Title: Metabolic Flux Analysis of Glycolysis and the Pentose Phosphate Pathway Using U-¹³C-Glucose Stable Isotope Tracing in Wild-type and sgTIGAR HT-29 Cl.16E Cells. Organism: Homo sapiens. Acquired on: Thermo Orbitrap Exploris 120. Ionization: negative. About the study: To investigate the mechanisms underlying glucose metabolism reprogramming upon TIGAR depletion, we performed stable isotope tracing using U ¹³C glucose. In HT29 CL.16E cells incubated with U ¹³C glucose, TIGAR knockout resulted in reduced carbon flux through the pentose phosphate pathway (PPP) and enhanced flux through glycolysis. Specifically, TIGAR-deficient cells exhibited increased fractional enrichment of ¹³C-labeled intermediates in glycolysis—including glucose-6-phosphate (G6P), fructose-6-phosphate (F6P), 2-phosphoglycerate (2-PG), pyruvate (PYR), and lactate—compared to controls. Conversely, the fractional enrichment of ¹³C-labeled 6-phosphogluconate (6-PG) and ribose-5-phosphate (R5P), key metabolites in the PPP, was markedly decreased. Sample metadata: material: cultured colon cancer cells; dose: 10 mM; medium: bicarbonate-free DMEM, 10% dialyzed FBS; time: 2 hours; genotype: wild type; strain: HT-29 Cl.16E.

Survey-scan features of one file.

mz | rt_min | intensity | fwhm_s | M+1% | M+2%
282.027 | 4.11 | 4.2e6 | 1 | - | -
271.004 | 4.12 | 1.3e7 | 2 | - | -
277.059 | 4.12 | 9.7e6 | 2 | 6 | 5
283.114 | 4.12 | 2.1e6 | 1 | - | -
141.017 | 4.12 | 1.6e8 | 1 | 8 | -
88.040 | 4.12 | 8.4e6 | 4 | 3 | -
79.957 | 4.13 | 2.6e6 | 3 | - | -
605.071 | 4.13 | 2.0e6 | 1 | - | -
124.007 | 4.13 | 9.0e7 | 3 | 3 | 5
452.020 | 4.13 | 1.6e7 | 2 | 12 | -
534.023 | 4.13 | 1.5e7 | 2 | 15 | -
616.026 | 4.13 | 1.4e7 | 2 | 17 | -
370.017 | 4.13 | 1.3e7 | 2 | 8 | -
458.074 | 4.13 | 9.3e6 | 3 | 11 | -
130.062 | 4.13 | 8.1e6 | 3 | - | -
288.014 | 4.13 | 5.9e6 | 2 | - | -
116.972 | 4.13 | 5.2e6 | 4 | - | -
772.997 | 4.13 | 2.2e6 | 7 | - | -
623.084 | 4.13 | 2.0e6 | 3 | - | -
698.029 | 4.14 | 1.5e7 | 2 | 24 | -
780.032 | 4.14 | 1.1e7 | 2 | 28 | 7
79.449 | 4.14 | 7.9e6 | 1 | - | -
862.035 | 4.14 | 6.9e6 | 2 | 22 | -
376.071 | 4.14 | 6.3e6 | 3 | - | -
280.979 | 4.14 | 4.7e6 | 5 | - | -
444.985 | 4.14 | 4.0e6 | 5 | - | -
944.038 | 4.14 | 3.9e6 | 2 | - | -
950.092 | 4.14 | 2.2e6 | 3 | - | -
282.976 | 4.14 | 2.0e6 | 4 | - | -
173.054 | 4.14 | 6.4e6 | 3 | - | -
362.982 | 4.14 | 5.2e6 | 5 | - | -
690.994 | 4.14 | 4.8e6 | 5 | - | -
868.090 | 4.14 | 4.4e6 | 3 | - | -
212.065 | 4.15 | 1.2e7 | 3 | - | -
704.084 | 4.15 | 1.1e7 | 3 | 17 | -
540.078 | 4.15 | 1.1e7 | 2 | 12 | -
622.081 | 4.15 | 9.4e6 | 3 | - | -
786.087 | 4.15 | 8.6e6 | 3 | 22 | -
665.072 | 4.15 | 7.5e6 | 3 | 14 | -
583.069 | 4.15 | 7.1e6 | 2 | 15 | -
526.988 | 4.15 | 4.8e6 | 5 | - | -
203.082 | 4.15 | 3.1e6 | 4 | - | -
255.057 | 4.15 | 2.0e6 | 3 | - | -
1026.041 | 4.15 | 2.0e6 | 2 | - | -
142.020 | 4.15 | 1.9e7 | 2 | - | -
91.050 | 4.15 | 8.1e6 | 4 | - | -
747.075 | 4.15 | 6.6e6 | 2 | 28 | -
419.063 | 4.15 | 5.7e6 | 3 | - | -
337.060 | 4.15 | 5.6e6 | 2 | - | -
501.066 | 4.15 | 5.4e6 | 3 | - | -
608.991 | 4.15 | 4.4e6 | 5 | 15 | 48
294.068 | 4.15 | 2.4e6 | 3 | - | -
198.976 | 4.15 | 2.4e6 | 3 | - | -
170.043 | 4.15 | 2.3e6 | 3 | - | -
305.011 | 4.15 | 2.2e6 | 3 | - | -
829.078 | 4.15 | 3.3e6 | 2 | 27 | -
554.040 | 4.15 | 2.1e6 | 12 | - | -
202.079 | 4.16 | 1.9e7 | 11 | - | -
551.060 | 4.16 | 2.6e6 | 12 | - | -
305.034 | 4.16 | 2.5e6 | 6 | - | -
715.079 | 4.16 | 2.0e6 | 10 | - | -
141.017 | 4.16 | 4.0e8 | 3 | 5 | -
79.449 | 4.16 | 1.1e7 | 2 | - | -
203.087 | 4.16 | 9.5e6 | 4 | - | -
718.046 | 4.17 | 2.9e6 | 4 | - | -
920.547 | 4.17 | 2.6e6 | 3 | - | -
118.051 | 4.17 | 7.2e6 | 1 | - | -
551.004 | 4.17 | 2.3e6 | 14 | - | -
633.001 | 4.17 | 2.1e6 | 13 | - | -
141.017 | 4.18 | 4.0e8 | 3 | - | -
387.026 | 4.18 | 3.3e8 | 15 | 11 | -
797.041 | 4.18 | 9.5e7 | 13 | - | -
880.048 | 4.18 | 1.5e7 | 12 | - | -
471.034 | 4.18 | 7.7e6 | 14 | 22 | -
633.069 | 4.18 | 2.2e6 | 12 | - | -
223.020 | 4.18 | 1.6e8 | 10 | - | -
88.561 | 4.18 | 4.7e6 | 13 | - | -
961.549 | 4.18 | 4.1e6 | 7 | - | -
552.036 | 4.19 | 5.6e7 | 13 | - | -
636.043 | 4.19 | 2.9e6 | 4 | - | -
118.051 | 4.19 | 2.7e7 | 3 | - | -
200.054 | 4.19 | 2.1e7 | 2 | - | -
1043.050 | 4.19 | 9.4e6 | 13 | 28 | -
389.030 | 4.19 | 8.8e6 | 14 | - | -
1002.550 | 4.19 | 5.8e6 | 9 | - | -
920.046 | 4.19 | 5.1e6 | 4 | - | -
282.057 | 4.19 | 4.1e6 | 3 | - | -
74.025 | 4.19 | 2.9e6 | 2 | - | -
961.047 | 4.20 | 3.8e7 | 12 | 29 | 9
879.044 | 4.20 | 5.4e7 | 12 | - | -
79.449 | 4.20 | 1.2e7 | 2 | - | -
610.069 | 4.20 | 1.2e7 | 3 | 20 | -
446.063 | 4.20 | 1.1e7 | 2 | 15 | -
528.066 | 4.20 | 9.8e6 | 3 | 22 | -
692.072 | 4.20 | 8.0e6 | 3 | 24 | -
774.075 | 4.20 | 7.0e6 | 3 | 29 | -
799.047 | 4.20 | 6.4e6 | 13 | - | -
259.091 | 4.20 | 5.7e6 | 2 | - | -
856.078 | 4.20 | 3.5e6 | 3 | - | -
973.028 | 4.20 | 3.0e6 | 7 | - | -
97.672 | 4.20 | 2.5e6 | 11 | - | -
469.029 | 4.20 | 2.6e8 | 14 | 14 | -
70.338 | 4.20 | 1.3e7 | 6 | - | -
364.060 | 4.20 | 9.0e6 | 3 | - | -
201.071 | 4.20 | 4.2e6 | 11 | - | -
387.009 | 4.20 | 2.4e6 | 6 | - | -
305.023 | 4.21 | 3.4e8 | 15 | - | -
551.032 | 4.21 | 3.1e8 | 14 | - | -
633.035 | 4.21 | 2.7e8 | 13 | 20 | 5
715.038 | 4.21 | 2.3e8 | 13 | 21 | 5
553.037 | 4.21 | 1.2e7 | 13 | - | -
79.561 | 4.21 | 2.5e6 | 10 | - | -
70.449 | 4.21 | 2.4e6 | 6 | - | -
200.054 | 4.21 | 2.1e7 | 3 | 8 | -
142.020 | 4.21 | 1.8e7 | 2 | - | -
1002.049 | 4.21 | 1.1e7 | 8 | 29 | -
932.026 | 4.21 | 2.7e6 | 9 | - | -
1014.029 | 4.21 | 2.7e6 | 14 | - | -
798.045 | 4.22 | 2.2e7 | 13 | - | -
143.021 | 4.22 | 3.9e6 | 17 | - | -
224.023 | 4.23 | 1.1e7 | 16 | 20 | -
79.449 | 4.23 | 1.1e7 | 2 | - | -
881.050 | 4.23 | 5.1e6 | 11 | - | -
211.001 | 4.23 | 3.3e6 | 2 | - | -
141.017 | 4.24 | 4.0e8 | 4 | 5 | -
985.008 | 4.24 | 5.0e6 | 14 | 45 | -
932.528 | 4.24 | 2.2e6 | 4 | - | -
305.034 | 4.24 | 2.2e6 | 4 | - | -
387.043 | 4.24 | 2.0e6 | 4 | - | -
306.026 | 4.25 | 3.3e7 | 15 | 18 | 3
203.087 | 4.25 | 7.2e6 | 9 | - | -
79.449 | 4.26 | 1.0e7 | 1 | - | -
70.449 | 4.26 | 2.1e6 | 6 | - | -
973.529 | 4.26 | 2.0e6 | 2 | - | -
79.449 | 4.28 | 9.2e6 | 1 | - | -
142.020 | 4.28 | 1.7e7 | 2 | - | -
574.993 | 4.29 | 2.8e6 | 17 | - | -
305.034 | 4.29 | 2.1e6 | 5 | - | -
141.017 | 4.29 | 3.8e8 | 1 | - | -
223.020 | 4.29 | 1.4e8 | 6 | - | -
305.013 | 4.30 | 2.2e6 | 5 | - | -
141.017 | 4.30 | 3.9e8 | 2 | - | -
190.016 | 4.31 | 2.0e6 | 2 | - | -
108.012 | 4.31 | 2.3e6 | 2 | - | -
903.006 | 4.32 | 5.1e6 | 15 | - | -
738.999 | 4.33 | 5.1e6 | 15 | 31 | -
354.022 | 4.33 | 2.0e6 | 2 | - | -
141.017 | 4.33 | 3.5e8 | 3 | 4 | -
821.003 | 4.34 | 4.7e6 | 18 | - | -
509.022 | 4.36 | 2.0e6 | 12 | - | -
731.012 | 4.36 | 2.0e6 | 13 | 32 | -
656.996 | 4.37 | 4.3e6 | 17 | - | -
567.006 | 4.38 | 2.2e6 | 13 | - | -
141.017 | 4.38 | 2.9e8 | 4 | 4 | -
649.009 | 4.38 | 2.3e6 | 13 | - | -
341.109 | 4.39 | 2.7e6 | 3 | 14 | -
246.042 | 4.43 | 2.2e6 | 6 | 10 | -
141.017 | 4.44 | 1.4e8 | 3 | - | -
142.021 | 4.46 | 4.8e6 | 1 | - | -
142.020 | 4.48 | 5.1e6 | 1 | - | -
141.020 | 4.48 | 2.1e6 | 4 | - | -
142.020 | 4.49 | 4.0e6 | 2 | 3 | -
142.020 | 4.51 | 3.8e6 | 2 | 3 | -
74.025 | 4.52 | 1.3e7 | 1 | - | -
320.034 | 4.52 | 2.6e6 | 2 | 10 | 6
402.037 | 4.52 | 2.4e6 | 2 | 12 | 8
118.051 | 4.53 | 4.7e6 | 5 | - | -
156.028 | 4.53 | 6.8e6 | 2 | 5 | 9
74.025 | 4.54 | 2.8e7 | 1 | 3 | 9
145.062 | 4.54 | 7.4e6 | 1 | - | -
118.051 | 4.54 | 4.4e6 | 1 | 5 | -
74.025 | 4.54 | 3.1e7 | 1 | 2 | 8
171.039 | 4.54 | 5.5e6 | 2 | 5 | 14
215.065 | 4.54 | 2.2e6 | 2 | 7 | 10
245.043 | 4.55 | 1.8e7 | 2 | 7 | 2
195.051 | 4.55 | 7.3e6 | 2 | 7 | -
201.071 | 4.55 | 4.0e6 | 4 | - | -
242.076 | 4.56 | 2.0e7 | 2 | 9 | 10
127.051 | 4.56 | 1.2e7 | 1 | - | -
88.040 | 4.56 | 6.6e6 | 3 | 3 | -
109.041 | 4.56 | 2.7e6 | 1 | - | -
256.091 | 4.56 | 2.5e6 | 2 | 9 | -
74.025 | 4.56 | 1.9e7 | 1 | - | -
230.039 | 4.57 | 3.3e7 | 4 | 6 | 2
286.102 | 4.57 | 7.3e6 | 2 | 12 | -
322.113 | 4.57 | 4.4e6 | 4 | 11 | 2
127.051 | 4.57 | 2.7e7 | 1 | 7 | 1
227.065 | 4.57 | 9.9e6 | 4 | 8 | -
145.062 | 4.58 | 1.4e8 | 2 | 6 | 2
313.113 | 4.58 | 1.1e8 | 3 | 11 | 4
128.035 | 4.58 | 8.2e6 | 3 | 5 | 2
109.041 | 4.58 | 5.5e6 | 3 | - | -
145.062 | 4.58 | 1.3e8 | 3 | 6 | 2
167.044 | 4.58 | 2.6e6 | 4 | 4 | -
481.164 | 4.58 | 2.0e6 | 2 | 21 | 10
141.017 | 4.61 | 2.3e7 | 2 | - | -
141.017 | 4.63 | 2.7e7 | 6 | - | -
223.020 | 4.63 | 2.5e6 | 6 | 8 | -
305.023 | 4.64 | 3.5e6 | 5 | - | -
387.026 | 4.64 | 2.5e6 | 5 | 11 | 2
